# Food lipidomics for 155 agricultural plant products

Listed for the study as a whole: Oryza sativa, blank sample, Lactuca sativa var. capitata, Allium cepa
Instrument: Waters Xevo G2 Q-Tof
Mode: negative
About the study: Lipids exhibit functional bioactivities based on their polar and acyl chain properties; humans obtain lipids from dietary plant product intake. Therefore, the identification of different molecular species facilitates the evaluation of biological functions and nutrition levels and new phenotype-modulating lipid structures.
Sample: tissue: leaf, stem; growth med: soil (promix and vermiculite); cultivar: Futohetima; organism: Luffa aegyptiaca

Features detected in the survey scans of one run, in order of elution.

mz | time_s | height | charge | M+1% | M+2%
864.5775 | 172 | 2.6e2 | 1 | 39 | -
759.4897 | 173 | 6.8e2 | - | - | -
136.0545 | 173 | 2.9e2 | - | - | -
691.4332 | 173 | 4.8e2 | 1 | 43 | -
693.4529 | 174 | 5.2e2 | - | - | -
987.5561 | 174 | 3.2e2 | - | - | -
384.1623 | 174 | 2.6e2 | - | - | -
910.5756 | 174 | 2.5e2 | - | - | -
761.4890 | 174 | 3.5e2 | - | - | -
697.4820 | 174 | 2.7e2 | - | - | -
199.8047 | 174 | 6.7e2 | - | - | -
671.4650 | 174 | 5.0e2 | - | - | -
355.1589 | 174 | 3.6e2 | - | - | -
946.5981 | 174 | 3.3e2 | - | - | -
989.5521 | 174 | 2.3e2 | - | - | -
1015.5794 | 174 | 2.3e2 | - | - | -
356.1650 | 175 | 2.4e2 | - | - | -
136.0500 | 175 | 2.0e2 | - | - | -
954.5133 | 175 | 2.9e2 | - | - | -
693.4450 | 175 | 2.7e2 | - | - | -
999.5748 | 175 | 2.2e2 | - | - | -
831.4972 | 175 | 6.0e2 | 1 | 67 | -
864.5873 | 175 | 5.4e2 | - | - | -
322.7126 | 175 | 3.7e2 | - | - | -
670.4593 | 175 | 3.0e2 | - | - | -
320.7204 | 176 | 2.2e2 | - | - | -
904.4922 | 176 | 2.0e2 | - | - | -
199.8082 | 176 | 4.5e2 | - | - | -
671.4789 | 176 | 3.2e2 | - | - | -
775.4891 | 177 | 4.7e2 | - | - | -
101.9328 | 177 | 3.0e2 | - | - | -
873.5256 | 177 | 2.4e2 | 1 | 73 | -
160.8393 | 177 | 2.0e2 | - | - | -
669.4559 | 177 | 7.4e2 | - | - | -
923.4619 | 177 | 2.5e2 | - | - | -
883.5532 | 177 | 2.0e2 | - | - | -
967.5124 | 177 | 2.1e2 | - | - | -
180.8398 | 178 | 5.4e2 | - | - | -
905.4498 | 178 | 2.2e2 | - | - | -
850.5030 | 179 | 7.9e2 | - | - | -
887.4897 | 179 | 5.8e2 | 1 | 48 | -
919.5119 | 179 | 5.1e2 | - | - | -
829.5181 | 179 | 3.9e2 | - | - | -
889.4453 | 179 | 3.6e2 | - | - | -
839.5388 | 179 | 2.7e2 | - | - | -
322.7208 | 179 | 2.5e2 | - | - | -
847.5014 | 181 | 4.8e2 | - | - | -
761.5058 | 181 | 3.1e2 | - | - | -
299.1996 | 181 | 2.7e2 | - | - | -
845.5238 | 181 | 2.7e2 | - | - | -
159.9776 | 182 | 2.9e2 | - | - | -
101.9388 | 182 | 2.6e2 | - | - | -
982.5708 | 183 | 2.1e2 | - | - | -
219.8422 | 183 | 5.5e2 | - | - | -
694.4366 | 184 | 2.4e2 | - | - | -
764.5234 | 184 | 2.4e2 | - | - | -
844.5425 | 184 | 2.6e2 | - | - | -
870.5574 | 184 | 3.3e2 | - | - | -
695.4576 | 184 | 3.0e2 | - | - | -
672.4671 | 184 | 2.2e2 | - | - | -
866.5849 | 184 | 2.0e2 | - | - | -
130.0440 | 184 | 3.9e2 | - | - | -
116.9248 | 184 | 2.1e2 | - | - | -
917.5575 | 184 | 2.1e2 | - | - | -
811.5216 | 185 | 4.7e2 | - | - | -
927.5623 | 185 | 3.4e2 | - | - | -
912.5864 | 185 | 2.3e2 | - | - | -
810.5377 | 185 | 2.2e2 | - | - | -
121.0370 | 185 | 2.1e2 | - | - | -
199.8045 | 185 | 6.6e2 | - | - | -
606.4190 | 185 | 6.2e2 | - | - | -
991.5865 | 185 | 5.3e2 | 1 | 91 | 33
148.0499 | 185 | 2.8e2 | - | - | -
595.3761 | 185 | 2.7e2 | - | - | -
176.8415 | 185 | 7.7e2 | - | - | -
975.5933 | 185 | 5.9e2 | 1 | 56 | -
1009.5694 | 185 | 4.2e2 | - | - | -
825.4626 | 185 | 3.2e2 | - | - | -
844.5245 | 185 | 2.3e2 | - | - | -
930.6173 | 186 | 3.5e2 | - | - | -
697.4713 | 186 | 2.8e2 | - | - | -
843.5553 | 186 | 6.7e2 | - | - | -
947.6041 | 186 | 4.4e2 | - | - | -
857.5271 | 186 | 3.9e2 | - | - | -
956.5099 | 186 | 3.2e2 | 1 | 80 | -
884.5588 | 186 | 2.4e2 | - | - | -
299.2039 | 186 | 2.1e2 | - | - | -
322.7159 | 186 | 2.0e2 | - | - | -
812.5205 | 187 | 4.4e2 | - | - | -
837.5435 | 187 | 4.3e2 | - | - | -
975.5806 | 187 | 4.1e2 | - | - | -
833.5474 | 187 | 3.7e2 | - | - | -
670.4526 | 187 | 3.2e2 | - | - | -
825.5468 | 187 | 2.9e2 | - | - | -
946.6092 | 187 | 4.8e2 | - | - | -
221.8416 | 187 | 3.7e2 | - | - | -
850.5275 | 187 | 3.0e2 | - | - | -
854.5260 | 187 | 5.6e2 | 1 | 49 | -
807.5339 | 187 | 3.9e2 | - | - | -
854.5428 | 188 | 4.9e2 | - | - | -
612.3942 | 188 | 4.1e2 | - | - | -
671.4681 | 188 | 3.8e2 | - | - | -
845.5136 | 188 | 3.5e2 | - | - | -
134.8955 | 188 | 2.2e2 | - | - | -
101.9328 | 189 | 2.8e2 | - | - | -
875.5317 | 189 | 2.5e2 | - | - | -
636.4112 | 189 | 5.5e2 | - | - | -
691.4460 | 189 | 4.9e2 | - | - | -
136.0536 | 190 | 2.1e2 | - | - | -
744.4869 | 190 | 7.8e2 | 1 | 76 | -
816.5319 | 190 | 3.9e2 | - | - | -
805.5385 | 190 | 2.3e2 | - | - | -
693.4434 | 191 | 3.8e2 | - | - | -
822.5258 | 191 | 6.6e2 | 1 | 55 | -
922.5967 | 192 | 4.7e2 | 1 | 79 | -
938.4077 | 193 | 5.7e2 | - | - | -
176.8430 | 194 | 8.0e2 | - | - | -
838.6855 | 194 | 6.2e2 | - | - | -
801.5386 | 194 | 2.8e2 | - | - | -
842.5827 | 194 | 2.7e2 | - | - | -
939.4168 | 195 | 4.4e2 | - | - | -
884.5605 | 195 | 3.2e2 | - | - | -
872.5486 | 195 | 2.6e2 | - | - | -
825.4915 | 196 | 4.2e2 | - | - | -
636.4092 | 197 | 5.9e2 | - | - | -
734.2558 | 197 | 3.0e2 | - | - | -
825.5435 | 197 | 2.8e2 | - | - | -
148.0543 | 197 | 2.5e2 | - | - | -
873.5831 | 197 | 2.4e2 | - | - | -
746.5048 | 198 | 4.9e2 | - | - | -
691.4207 | 198 | 2.3e2 | - | - | -
819.5455 | 198 | 5.9e2 | - | - | -
219.8502 | 198 | 2.4e2 | - | - | -
635.4447 | 198 | 2.0e2 | - | - | -
693.4565 | 199 | 3.9e2 | 1 | 51 | -
923.6237 | 199 | 2.3e2 | - | - | -
803.5328 | 200 | 3.1e2 | - | - | -
106.0414 | 200 | 2.8e2 | - | - | -
136.0523 | 200 | 2.4e2 | - | - | -
830.4937 | 200 | 7.8e2 | - | - | -
759.4852 | 200 | 6.1e2 | - | - | -
219.8460 | 200 | 5.2e2 | - | - | -
144.8822 | 200 | 3.7e2 | - | - | -
774.5343 | 200 | 2.5e2 | - | - | -
761.4903 | 200 | 2.1e2 | - | - | -
869.5541 | 200 | 5.0e2 | - | - | -
122.0351 | 200 | 2.6e2 | - | - | -
729.4937 | 200 | 2.2e2 | - | - | -
834.4562 | 200 | 2.2e2 | - | - | -
137.0073 | 201 | 3.5e2 | - | - | -
836.4306 | 201 | 3.4e2 | - | - | -
885.5450 | 201 | 3.2e2 | - | - | -
822.5542 | 201 | 3.0e2 | - | - | -
123.0560 | 201 | 2.4e2 | - | - | -
821.5377 | 201 | 7.7e2 | - | - | -
671.4695 | 201 | 7.4e2 | - | - | -
829.5126 | 201 | 6.0e2 | - | - | -
697.4776 | 201 | 2.8e2 | - | - | -
837.5491 | 201 | 2.8e2 | - | - | -
820.5322 | 201 | 2.3e2 | - | - | -
833.4530 | 201 | 2.0e2 | - | - | -
199.8049 | 201 | 6.2e2 | - | - | -
965.5154 | 201 | 2.8e2 | - | - | -
160.8408 | 201 | 2.3e2 | - | - | -
865.4060 | 201 | 2.1e2 | - | - | -
613.4076 | 201 | 5.1e2 | - | - | -
221.8430 | 201 | 3.7e2 | - | - | -
845.5297 | 201 | 2.1e2 | - | - | -
1143.6432 | 202 | 7.0e2 | 1 | 52 | -
662.4794 | 202 | 4.1e2 | - | - | -
638.4334 | 202 | 3.2e2 | - | - | -
663.4721 | 202 | 2.3e2 | - | - | -
148.0514 | 202 | 2.3e2 | - | - | -
127.0506 | 202 | 2.1e2 | - | - | -
180.8398 | 202 | 7.4e2 | - | - | -
691.4338 | 202 | 6.5e2 | - | - | -
255.8235 | 202 | 3.7e2 | - | - | -
982.5299 | 202 | 2.0e2 | - | - | -
195.8113 | 202 | 7.8e2 | - | - | -
979.5570 | 202 | 5.1e2 | - | - | -
849.5672 | 202 | 5.0e2 | - | - | -
693.4409 | 202 | 3.6e2 | - | - | -
805.5474 | 202 | 3.6e2 | - | - | -
257.8194 | 202 | 2.2e2 | - | - | -
979.5724 | 203 | 6.0e2 | - | - | -
985.5568 | 203 | 5.4e2 | - | - | -
1019.5316 | 203 | 4.0e2 | - | - | -
907.4945 | 203 | 3.1e2 | - | - | -
839.7739 | 203 | 2.8e2 | - | - | -
804.4609 | 203 | 2.1e2 | - | - | -
1006.5762 | 203 | 2.1e2 | - | - | -
937.4545 | 204 | 5.8e2 | - | - | -
959.5299 | 204 | 3.8e2 | - | - | -
695.4638 | 205 | 4.0e2 | - | - | -
922.5917 | 205 | 3.5e2 | - | - | -
886.5856 | 205 | 3.4e2 | - | - | -
788.5353 | 205 | 2.2e2 | - | - | -
957.5444 | 205 | 6.8e2 | - | - | -
954.5375 | 205 | 2.8e2 | - | - | -
635.4525 | 205 | 2.5e2 | - | - | -
